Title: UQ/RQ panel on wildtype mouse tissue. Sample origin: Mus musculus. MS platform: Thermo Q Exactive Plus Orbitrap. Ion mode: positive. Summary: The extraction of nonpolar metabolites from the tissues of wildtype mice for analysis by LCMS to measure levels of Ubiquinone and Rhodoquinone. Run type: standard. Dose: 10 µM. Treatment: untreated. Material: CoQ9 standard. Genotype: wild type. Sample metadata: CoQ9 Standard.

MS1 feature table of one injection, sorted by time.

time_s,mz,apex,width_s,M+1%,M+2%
491,782.7,1.2e4,2,-,-
491,698.8,1.2e4,3,-,-
491,904.7,1.0e4,22,-,-
491,662.7,1.0e4,2,-,-
491,948.7,9.7e3,14,-,-
491,758.6,9.3e3,2,-,-
491,812.6,7.4e3,6,-,-
491,860.7,8.0e3,2,-,-
491,618.6,7.4e3,2,-,-
491,641.6,9.2e3,2,-,-
491,969.7,8.0e3,2,-,-
491,962.7,7.8e3,2,-,-
491,644.5,2.6e4,8,-,-
491,601.5,1.1e4,1,-,-
491,643.5,8.5e3,5,-,-
491,696.6,2.0e4,1,-,-
492,698.8,1.1e4,3,-,-
492,682.8,1.1e4,2,-,-
492,782.7,1.1e4,4,-,-
492,961.7,9.2e3,16,-,-
492,610.6,1.3e4,1,-,-
492,668.6,3.0e4,1,-,-
492,628.5,2.3e4,2,-,-
492,696.6,2.0e4,1,-,-
492,661.5,1.2e4,3,-,-
492,610.6,1.6e4,1,-,-
492,657.5,1.2e4,2,-,-
492,950.3,2.0e4,14,-,-
492,613.6,1.9e4,3,-,-
492,775.6,1.6e4,60,-,-
492,714.7,1.3e4,4,-,-
492,856.7,1.3e4,1,-,-
492,662.7,9.9e3,2,-,-
492,850.7,8.8e3,1,-,-
492,667.6,8.6e3,3,-,-
492,758.6,7.7e3,5,-,-
493,638.6,2.2e4,2,-,-
493,697.6,1.2e4,1,-,-
493,774.6,1.1e4,2,-,-
493,959.7,7.8e3,3,-,-
